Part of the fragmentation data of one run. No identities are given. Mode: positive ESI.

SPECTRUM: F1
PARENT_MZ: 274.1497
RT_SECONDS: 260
#m/z abundance
105.070 20
115.054 100
119.050 9
123.045 30
133.063 14
143.049 47
147.044 52
161.058 23
171.044 21
189.053 57
$$$$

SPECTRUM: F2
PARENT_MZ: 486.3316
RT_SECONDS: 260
#m/z abundance
99.990 4
124.077 3
343.157 2
420.288 2
448.286 22
449.288 7
466.293 46
467.298 12
468.304 5
484.306 100
$$$$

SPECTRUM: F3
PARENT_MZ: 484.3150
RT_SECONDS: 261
#m/z abundance
137.095 4
162.111 4
173.131 6
358.158 4
420.289 6
448.284 39
449.294 21
466.296 100
467.301 42
468.303 7
$$$$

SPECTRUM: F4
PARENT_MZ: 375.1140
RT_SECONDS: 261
#m/z abundance
211.024 6
299.055 9
301.039 5
317.071 4
327.055 5
330.040 5
345.061 100
346.064 18
347.066 6
360.090 7
$$$$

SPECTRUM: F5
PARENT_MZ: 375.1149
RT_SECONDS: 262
#m/z abundance
183.030 4
211.022 10
299.054 10
300.060 5
327.049 5
330.034 9
345.060 100
346.065 12
347.064 4
360.084 7
$$$$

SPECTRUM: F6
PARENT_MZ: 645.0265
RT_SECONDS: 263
#m/z abundance
158.097 25
223.144 100
259.169 61
262.123 46
301.157 33
502.324 25
504.272 34
630.623 25
642.252 28
643.277 24
$$$$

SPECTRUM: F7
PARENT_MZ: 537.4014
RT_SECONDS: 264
#m/z abundance
84.080 33
147.112 14
337.253 28
420.321 19
471.172 23
483.355 100
484.360 49
501.371 33
519.380 18
520.393 15
$$$$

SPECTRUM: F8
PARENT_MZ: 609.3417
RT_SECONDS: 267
#m/z abundance
124.072 6
136.921 6
166.091 6
180.102 100
181.101 21
301.151 6
303.171 59
304.174 17
484.244 7
527.339 12
$$$$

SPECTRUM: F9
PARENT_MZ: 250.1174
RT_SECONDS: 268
#m/z abundance
107.035 9
109.049 10
134.046 100
135.047 8
150.000 7
152.057 12
165.023 24
167.025 6
182.049 61
194.050 7
$$$$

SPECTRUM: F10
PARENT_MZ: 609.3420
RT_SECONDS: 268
#m/z abundance
124.074 9
180.103 100
181.105 19
182.084 4
200.093 7
301.151 6
303.171 55
304.170 13
390.307 4
484.245 9
$$$$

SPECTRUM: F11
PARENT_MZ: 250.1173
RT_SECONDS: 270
#m/z abundance
107.034 15
109.052 10
134.046 100
135.052 7
149.998 12
152.058 9
165.023 27
167.025 9
182.049 55
183.053 11
$$$$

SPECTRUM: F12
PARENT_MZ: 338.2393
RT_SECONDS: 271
#m/z abundance
79.054 15
81.069 15
85.028 100
91.053 11
93.072 17
107.086 13
144.102 16
166.084 27
192.102 19
279.155 9
$$$$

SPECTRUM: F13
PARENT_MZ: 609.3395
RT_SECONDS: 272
#m/z abundance
180.102 100
181.106 13
182.079 39
199.109 18
200.092 58
303.170 43
304.173 14
390.301 21
484.242 25
517.364 25
$$$$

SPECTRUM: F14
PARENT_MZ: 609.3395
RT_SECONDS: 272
#m/z abundance
164.070 17
180.102 100
181.103 22
182.082 42
200.092 40
287.141 14
303.172 47
304.174 15
484.243 31
517.366 20
$$$$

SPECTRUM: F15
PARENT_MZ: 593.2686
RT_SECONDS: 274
#m/z abundance
343.165 57
395.226 60
413.238 83
431.249 52
466.235 70
467.236 42
493.193 77
511.203 100
512.206 28
529.213 28
$$$$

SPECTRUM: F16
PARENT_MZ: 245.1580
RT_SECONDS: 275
#m/z abundance
67.053 13
81.070 14
85.028 100
87.027 16
102.092 12
124.087 10
144.102 24
162.112 62
180.173 10
199.146 11
$$$$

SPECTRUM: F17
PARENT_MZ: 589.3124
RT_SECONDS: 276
#m/z abundance
343.163 20
348.211 21
392.199 15
406.213 21
413.235 21
421.235 19
464.219 100
465.225 77
466.232 43
467.239 21
$$$$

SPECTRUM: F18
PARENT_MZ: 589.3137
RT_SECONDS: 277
#m/z abundance
343.167 17
346.191 16
348.207 26
392.199 14
405.206 10
406.214 22
421.234 24
464.218 100
465.226 84
466.232 38
$$$$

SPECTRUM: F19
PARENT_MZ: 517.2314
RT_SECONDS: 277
#m/z abundance
84.080 8
142.938 100
161.134 10
188.079 6
225.067 5
363.156 6
440.282 8
515.204 15
515.287 6
517.224 5
$$$$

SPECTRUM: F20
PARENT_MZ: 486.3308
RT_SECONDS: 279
#m/z abundance
135.117 3
180.102 3
432.290 8
433.294 4
450.300 56
451.305 20
452.303 4
468.311 100
469.316 30
470.323 5
$$$$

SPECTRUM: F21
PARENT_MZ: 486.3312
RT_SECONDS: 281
#m/z abundance
107.083 5
355.263 17
356.270 5
432.293 19
450.302 78
451.307 36
452.314 6
468.312 100
469.316 37
470.317 8
$$$$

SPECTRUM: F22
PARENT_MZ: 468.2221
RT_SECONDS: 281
#m/z abundance
201.163 19
215.181 20
287.139 15
288.147 17
309.256 21
331.131 16
343.129 23
355.265 23
408.192 100
409.198 21
$$$$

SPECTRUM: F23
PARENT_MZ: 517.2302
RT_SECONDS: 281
#m/z abundance
129.104 8
142.939 100
144.932 8
147.113 6
343.161 7
395.261 23
436.248 7
501.366 8
503.384 9
515.205 24
$$$$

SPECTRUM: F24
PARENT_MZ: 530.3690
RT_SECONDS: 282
#m/z abundance
110.070 40
121.101 8
142.938 8
156.076 100
343.169 8
411.216 7
494.338 49
495.339 13
512.350 78
513.349 28
$$$$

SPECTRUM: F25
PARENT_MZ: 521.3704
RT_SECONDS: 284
#m/z abundance
129.102 47
130.087 23
147.111 30
321.256 23
339.271 21
390.301 68
485.374 99
486.380 36
503.382 100
504.383 26
$$$$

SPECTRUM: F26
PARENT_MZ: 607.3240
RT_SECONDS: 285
#m/z abundance
148.075 31
166.086 100
167.090 13
180.103 7
273.159 24
274.164 7
291.170 42
292.173 7
303.169 4
482.232 9
$$$$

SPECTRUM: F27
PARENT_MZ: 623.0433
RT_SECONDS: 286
#m/z abundance
351.959 10
393.970 21
413.975 14
415.971 13
455.988 17
475.993 19
477.992 36
540.007 100
541.009 9
558.016 37
$$$$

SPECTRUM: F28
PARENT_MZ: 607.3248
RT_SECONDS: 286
#m/z abundance
148.076 27
166.086 100
167.090 10
180.100 13
273.160 17
274.160 8
291.170 48
292.175 8
303.169 11
357.145 9
$$$$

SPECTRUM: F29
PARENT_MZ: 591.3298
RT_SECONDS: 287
#m/z abundance
343.168 100
344.175 18
394.214 9
411.219 12
429.230 13
466.237 11
493.191 13
509.190 10
527.198 17
591.326 17
$$$$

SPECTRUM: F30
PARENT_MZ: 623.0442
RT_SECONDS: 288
#m/z abundance
351.962 9
393.973 18
413.979 14
415.975 14
455.987 21
475.994 17
477.989 39
540.007 100
541.014 12
558.016 29
$$$$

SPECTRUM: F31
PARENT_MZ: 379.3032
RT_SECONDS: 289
#m/z abundance
135.080 50
147.080 82
151.075 40
161.096 43
163.074 52
171.117 40
175.074 49
175.112 59
344.256 100
361.285 38
$$$$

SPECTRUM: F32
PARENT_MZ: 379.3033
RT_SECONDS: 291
#m/z abundance
81.070 50
117.071 43
143.086 47
147.081 100
151.074 45
163.075 45
175.075 45
175.112 52
344.258 88
361.283 53
$$$$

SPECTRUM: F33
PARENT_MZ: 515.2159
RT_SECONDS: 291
#m/z abundance
140.067 7
142.938 47
162.112 15
163.116 4
395.256 100
396.259 33
397.260 4
417.240 10
435.253 13
436.253 5
$$$$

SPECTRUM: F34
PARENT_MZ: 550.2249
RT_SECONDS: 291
#m/z abundance
411.223 24
429.232 24
430.241 7
447.243 78
448.244 20
509.188 31
510.188 10
527.197 100
528.202 32
545.210 27
$$$$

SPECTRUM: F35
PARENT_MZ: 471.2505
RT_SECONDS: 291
#m/z abundance
145.100 20
147.117 17
159.117 18
201.164 19
215.180 19
309.258 100
310.259 28
337.251 39
355.263 86
356.270 25
$$$$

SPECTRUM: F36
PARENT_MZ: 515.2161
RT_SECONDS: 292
#m/z abundance
85.029 5
103.040 4
142.939 44
162.112 100
163.116 5
313.161 9
355.173 7
395.256 28
396.261 13
457.205 13
$$$$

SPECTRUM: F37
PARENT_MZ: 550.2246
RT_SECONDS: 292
#m/z abundance
393.209 21
411.221 29
429.231 23
447.241 77
448.248 29
509.185 25
510.188 15
527.199 100
528.200 30
545.207 33
$$$$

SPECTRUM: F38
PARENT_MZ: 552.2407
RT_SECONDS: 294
#m/z abundance
395.227 48
413.236 100
414.240 24
431.248 43
447.241 19
449.258 24
493.192 48
511.202 47
527.195 19
529.215 47
$$$$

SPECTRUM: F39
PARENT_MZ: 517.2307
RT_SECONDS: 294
#m/z abundance
142.938 100
144.935 4
162.112 12
314.163 2
357.276 2
395.256 6
396.256 2
397.265 2
437.260 2
515.201 2
$$$$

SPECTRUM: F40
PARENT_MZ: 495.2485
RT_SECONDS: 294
#m/z abundance
97.099 5
143.086 6
147.117 7
163.149 7
338.263 7
357.282 7
395.257 12
397.272 100
398.273 22
433.217 5
$$$$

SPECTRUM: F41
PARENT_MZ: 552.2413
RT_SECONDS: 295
#m/z abundance
395.227 57
413.237 100
414.240 30
431.247 55
432.248 19
449.255 29
493.192 57
494.198 21
511.204 57
529.216 47
$$$$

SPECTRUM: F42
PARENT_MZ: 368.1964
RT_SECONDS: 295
#m/z abundance
67.054 12
86.006 35
91.054 23
105.069 21
117.071 10
132.011 100
133.101 11
145.099 11
262.161 19
308.169 14
$$$$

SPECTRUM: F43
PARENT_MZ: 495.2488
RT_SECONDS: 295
#m/z abundance
95.089 6
119.087 8
255.208 6
351.304 7
357.276 7
395.255 11
397.270 100
398.271 24
399.287 6
415.285 7
$$$$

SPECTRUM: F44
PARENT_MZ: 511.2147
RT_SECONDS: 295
#m/z abundance
118.087 19
121.101 11
142.938 12
395.226 82
396.229 21
413.236 100
414.243 17
431.247 45
449.261 18
493.196 31
$$$$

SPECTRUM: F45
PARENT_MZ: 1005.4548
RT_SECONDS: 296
#m/z abundance
357.280 15
358.279 7
397.272 8
495.284 6
631.156 100
632.153 29
633.147 15
649.167 13
886.488 8
1003.417 9
$$$$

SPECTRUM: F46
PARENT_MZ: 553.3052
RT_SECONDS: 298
#m/z abundance
85.028 39
331.190 27
395.226 51
413.235 100
414.242 24
431.247 33
449.260 30
493.193 50
511.204 50
529.211 39
$$$$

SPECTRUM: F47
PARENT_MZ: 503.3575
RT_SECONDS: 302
#m/z abundance
137.071 3
151.086 2
425.321 6
426.318 2
449.326 3
467.327 30
468.328 9
485.338 100
486.342 39
487.346 9
$$$$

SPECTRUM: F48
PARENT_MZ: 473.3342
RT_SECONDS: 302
#m/z abundance
80.050 76
188.918 77
289.159 67
304.280 81
334.184 52
343.164 50
470.326 100
471.318 97
$$$$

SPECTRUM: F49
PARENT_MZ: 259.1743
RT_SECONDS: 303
#m/z abundance
81.069 9
83.086 6
85.028 100
95.085 9
127.021 10
144.102 22
162.112 41
204.127 8
227.180 6
244.153 7
$$$$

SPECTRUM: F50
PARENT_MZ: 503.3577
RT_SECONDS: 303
#m/z abundance
85.027 7
145.103 5
159.116 5
425.317 5
467.330 30
468.332 10
485.337 100
486.342 31
487.345 12
501.364 4
$$$$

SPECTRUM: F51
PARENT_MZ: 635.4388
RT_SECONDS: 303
#m/z abundance
228.121 10
246.133 17
372.293 10
390.300 100
391.300 24
527.387 20
545.394 60
546.395 29
547.401 9
617.414 11
$$$$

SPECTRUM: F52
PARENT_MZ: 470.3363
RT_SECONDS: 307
#m/z abundance
147.116 12
149.133 22
161.133 22
195.139 16
201.164 19
275.201 14
357.278 100
358.280 26
452.315 65
453.323 23
$$$$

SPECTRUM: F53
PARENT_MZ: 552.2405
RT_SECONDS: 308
#m/z abundance
395.226 66
413.236 100
414.241 34
431.247 40
493.192 94
494.199 21
511.202 97
512.205 28
529.215 79
530.215 22
$$$$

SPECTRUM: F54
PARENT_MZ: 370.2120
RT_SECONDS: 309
#m/z abundance
79.055 15
86.005 26
93.070 11
95.086 13
107.086 14
132.011 100
189.166 11
264.175 19
310.185 25
324.198 30
$$$$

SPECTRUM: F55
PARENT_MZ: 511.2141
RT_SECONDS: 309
#m/z abundance
147.116 9
395.224 73
396.234 15
413.235 100
414.236 29
431.247 51
432.245 9
449.258 8
493.192 44
494.194 14
$$$$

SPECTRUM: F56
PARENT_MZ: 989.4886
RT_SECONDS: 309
#m/z abundance
397.272 31
398.277 21
517.220 100
518.224 23
519.225 11
535.234 22
887.489 28
888.494 10
909.516 32
910.521 15
$$$$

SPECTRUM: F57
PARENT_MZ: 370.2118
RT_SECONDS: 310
#m/z abundance
81.069 17
86.006 22
91.056 20
105.072 22
119.086 17
131.014 20
132.011 100
146.028 19
310.182 17
324.200 21
$$$$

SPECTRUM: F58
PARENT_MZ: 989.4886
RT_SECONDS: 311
#m/z abundance
397.271 19
398.273 17
517.219 100
518.227 38
535.232 15
536.235 15
886.487 11
887.483 21
909.515 61
910.517 25
$$$$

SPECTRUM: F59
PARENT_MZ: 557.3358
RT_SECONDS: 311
#m/z abundance
85.028 24
142.938 95
221.153 17
357.280 100
358.282 24
413.235 18
414.239 20
513.211 16
529.210 19
555.315 35
$$$$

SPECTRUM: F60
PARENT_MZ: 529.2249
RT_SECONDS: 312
#m/z abundance
85.028 83
109.101 24
122.028 23
130.050 18
130.085 17
144.102 33
164.038 15
207.175 31
309.206 100
413.236 19
$$$$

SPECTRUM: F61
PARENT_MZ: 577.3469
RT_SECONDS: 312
#m/z abundance
142.937 34
164.920 64
357.279 40
374.308 28
397.270 33
437.305 23
533.182 47
551.194 100
552.199 35
575.340 26
$$$$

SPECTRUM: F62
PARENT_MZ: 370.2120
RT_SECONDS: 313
#m/z abundance
86.006 42
91.055 27
93.070 18
95.085 14
105.069 17
119.085 20
132.011 100
239.177 15
264.179 19
310.183 23
$$$$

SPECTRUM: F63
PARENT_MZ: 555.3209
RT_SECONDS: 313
#m/z abundance
85.028 100
130.086 57
189.162 29
333.207 52
357.277 55
395.224 31
413.235 47
431.245 29
493.193 38
511.205 49
$$$$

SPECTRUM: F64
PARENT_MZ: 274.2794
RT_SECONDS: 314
#m/z abundance
70.065 71
81.069 30
85.028 100
87.026 20
88.076 74
95.085 18
102.092 25
144.102 41
162.111 29
256.263 58
$$$$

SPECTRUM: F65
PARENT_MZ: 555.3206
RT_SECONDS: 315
#m/z abundance
85.029 57
130.087 28
142.939 42
357.278 100
395.221 34
413.236 71
414.239 36
493.194 35
511.207 51
529.212 57
$$$$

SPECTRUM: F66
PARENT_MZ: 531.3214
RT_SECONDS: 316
#m/z abundance
85.028 100
130.050 26
130.082 25
144.100 25
175.121 28
205.118 19
309.205 94
426.297 21
498.370 30
529.346 28
$$$$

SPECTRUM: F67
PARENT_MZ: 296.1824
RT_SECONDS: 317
#m/z abundance
79.054 22
85.029 100
91.054 35
93.069 27
95.085 24
105.069 37
119.086 33
131.086 42
144.102 30
162.113 34
$$$$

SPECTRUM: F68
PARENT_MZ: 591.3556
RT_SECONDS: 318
#m/z abundance
121.101 44
144.103 41
145.100 40
147.117 41
161.130 41
163.147 41
180.100 100
303.165 83
343.164 100
529.221 64
$$$$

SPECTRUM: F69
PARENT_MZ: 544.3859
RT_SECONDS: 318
#m/z abundance
103.040 5
162.113 100
163.121 6
231.030 6
288.879 8
341.192 8
466.265 6
469.318 5
485.237 9
526.311 6
$$$$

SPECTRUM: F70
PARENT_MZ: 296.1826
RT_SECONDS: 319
#m/z abundance
79.053 19
85.028 100
91.054 26
93.071 27
105.070 21
117.070 22
119.084 14
144.101 41
145.101 24
162.112 34
$$$$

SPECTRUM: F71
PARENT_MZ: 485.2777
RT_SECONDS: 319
#m/z abundance
102.092 6
162.112 100
164.145 7
324.164 10
342.174 8
413.300 8
426.193 14
451.307 6
467.326 10
469.338 8
$$$$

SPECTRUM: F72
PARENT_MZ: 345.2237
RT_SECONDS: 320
#m/z abundance
146.059 32
147.055 28
161.071 17
170.060 20
184.076 31
185.074 15
219.076 21
284.201 23
285.198 100
286.197 22
$$$$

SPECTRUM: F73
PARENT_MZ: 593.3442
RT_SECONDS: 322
#m/z abundance
124.075 6
180.102 100
181.105 8
303.170 48
304.173 11
343.166 13
344.170 7
345.172 3
468.249 10
469.252 3
$$$$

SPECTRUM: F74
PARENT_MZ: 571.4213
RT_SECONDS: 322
#m/z abundance
58.962 16
84.082 45
86.095 45
140.107 15
180.102 16
431.246 28
432.246 18
536.382 20
553.398 100
554.406 23
$$$$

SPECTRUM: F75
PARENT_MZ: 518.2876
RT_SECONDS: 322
#m/z abundance
395.225 18
413.237 42
414.239 13
431.247 98
432.248 23
433.257 7
449.259 66
450.266 10
467.270 100
468.273 25
$$$$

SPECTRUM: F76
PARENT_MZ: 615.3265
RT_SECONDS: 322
#m/z abundance
190.086 8
202.084 68
289.155 9
313.153 100
314.158 11
325.152 52
326.152 16
413.242 14
490.237 21
491.239 8
$$$$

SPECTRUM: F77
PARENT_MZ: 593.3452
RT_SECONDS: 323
#m/z abundance
124.076 4
164.071 3
180.102 100
181.105 11
303.171 51
304.173 14
343.164 13
344.173 10
468.249 7
469.252 5
$$$$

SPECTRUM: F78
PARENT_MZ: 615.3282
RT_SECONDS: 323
#m/z abundance
136.921 34
202.084 40
313.151 93
325.152 60
395.224 69
413.237 100
414.240 35
431.242 33
493.193 92
511.200 70
$$$$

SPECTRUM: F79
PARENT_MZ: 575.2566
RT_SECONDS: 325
#m/z abundance
136.921 22
154.931 30
395.226 67
396.232 26
413.236 100
414.239 26
431.246 33
493.196 48
494.198 12
511.199 24
$$$$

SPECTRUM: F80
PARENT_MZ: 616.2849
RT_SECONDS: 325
#m/z abundance
136.922 32
172.943 18
213.970 17
395.225 78
413.236 100
414.240 24
431.248 28
493.193 64
494.196 17
511.204 43
$$$$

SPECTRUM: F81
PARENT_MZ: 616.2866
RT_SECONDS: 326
#m/z abundance
136.922 27
154.933 23
172.944 18
395.227 64
413.235 100
414.238 37
431.247 39
493.190 66
511.203 53
540.006 18
$$$$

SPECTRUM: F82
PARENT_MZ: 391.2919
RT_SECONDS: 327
#m/z abundance
107.086 75
121.102 62
147.116 92
199.148 64
201.164 62
213.164 62
215.181 100
309.258 90
337.252 63
355.263 89
$$$$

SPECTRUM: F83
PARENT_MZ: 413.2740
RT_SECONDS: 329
#m/z abundance
101.060 55
133.102 51
145.101 100
276.889 56
355.259 57
411.267 86
$$$$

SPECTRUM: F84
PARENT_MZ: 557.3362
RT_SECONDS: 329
#m/z abundance
85.028 78
107.084 18
130.084 26
144.101 27
164.035 26
215.180 38
233.191 18
335.221 100
336.221 32
555.268 46
$$$$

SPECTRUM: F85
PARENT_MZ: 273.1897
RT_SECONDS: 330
#m/z abundance
69.072 16
81.070 43
83.085 17
85.028 100
95.086 21
144.102 26
162.114 42
224.236 17
236.238 16
254.247 39
$$$$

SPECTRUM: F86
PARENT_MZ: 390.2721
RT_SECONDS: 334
#m/z abundance
185.132 13
199.148 14
213.164 13
319.245 22
337.251 42
338.256 14
355.263 100
356.266 28
373.272 14
390.269 15
$$$$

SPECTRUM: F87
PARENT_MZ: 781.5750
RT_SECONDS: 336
#m/z abundance
337.254 6
339.268 12
355.262 22
356.270 4
357.280 100
358.282 16
373.274 32
374.274 6
375.291 15
391.285 13
$$$$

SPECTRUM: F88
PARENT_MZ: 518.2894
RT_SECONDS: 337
#m/z abundance
262.253 29
395.227 21
413.238 66
414.241 17
431.247 98
432.251 24
449.257 100
450.261 26
467.267 67
468.269 20
$$$$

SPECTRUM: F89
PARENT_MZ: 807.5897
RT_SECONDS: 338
#m/z abundance
413.265 15
414.273 6
415.282 100
416.286 23
417.289 4
$$$$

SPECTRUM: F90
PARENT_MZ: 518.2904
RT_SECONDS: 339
#m/z abundance
262.255 32
413.236 51
429.231 41
431.245 51
447.241 69
448.253 21
449.255 45
465.251 100
466.259 33
467.266 23
$$$$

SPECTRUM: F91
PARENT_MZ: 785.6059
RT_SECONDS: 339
#m/z abundance
309.257 30
310.263 11
337.253 15
355.264 66
356.265 23
357.277 12
373.274 100
374.277 39
391.284 57
392.287 20
$$$$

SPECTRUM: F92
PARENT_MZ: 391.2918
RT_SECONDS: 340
#m/z abundance
145.101 100
147.117 27
149.132 28
159.117 23
199.148 41
201.164 27
213.164 28
215.179 24
309.257 88
355.263 39
$$$$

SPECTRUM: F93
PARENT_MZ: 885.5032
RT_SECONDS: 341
#m/z abundance
142.939 9
478.218 8
527.199 26
528.202 7
529.217 8
545.210 100
546.212 23
547.215 15
563.221 22
564.226 7
$$$$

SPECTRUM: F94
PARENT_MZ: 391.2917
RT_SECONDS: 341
#m/z abundance
107.085 29
145.101 100
147.116 41
149.132 36
159.116 31
199.148 36
201.164 28
213.163 29
309.258 95
355.264 40
$$$$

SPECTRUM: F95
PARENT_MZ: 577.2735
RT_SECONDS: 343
#m/z abundance
397.242 36
415.253 65
416.254 10
433.265 35
495.210 74
496.208 26
497.209 12
513.218 100
514.219 25
515.228 10
$$$$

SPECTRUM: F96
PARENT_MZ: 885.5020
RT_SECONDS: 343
#m/z abundance
142.938 22
411.254 17
501.221 15
525.181 45
526.191 19
527.192 15
543.193 100
544.194 15
545.209 35
546.209 13
$$$$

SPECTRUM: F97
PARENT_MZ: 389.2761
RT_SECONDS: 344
#m/z abundance
105.070 29
107.085 22
119.084 30
145.101 73
147.116 100
159.116 30
199.148 40
213.164 32
309.257 29
325.253 56
$$$$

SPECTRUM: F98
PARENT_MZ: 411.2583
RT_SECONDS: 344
#m/z abundance
121.097 86
143.082 45
145.100 100
159.115 54
201.163 49
213.165 64
257.107 59
289.207 53
$$$$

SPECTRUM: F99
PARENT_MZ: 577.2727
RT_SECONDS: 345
#m/z abundance
397.244 20
398.245 8
415.255 65
416.251 14
433.265 29
495.211 72
496.213 20
497.206 11
513.219 100
514.221 25
$$$$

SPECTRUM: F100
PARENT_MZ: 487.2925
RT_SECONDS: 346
#m/z abundance
103.037 12
107.090 6
162.113 100
163.117 15
196.079 6
326.175 14
426.321 7
427.216 6
428.211 19
449.284 8
$$$$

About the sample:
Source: Homo sapiens
Instrument: maXis
Preparation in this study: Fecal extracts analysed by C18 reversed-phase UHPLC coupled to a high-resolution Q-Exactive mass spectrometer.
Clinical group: Crohn's disease
Material: feces
Project: IBD Severity Part 2 Human Samples
Keywords: Human, IBD, Fecal, Serum
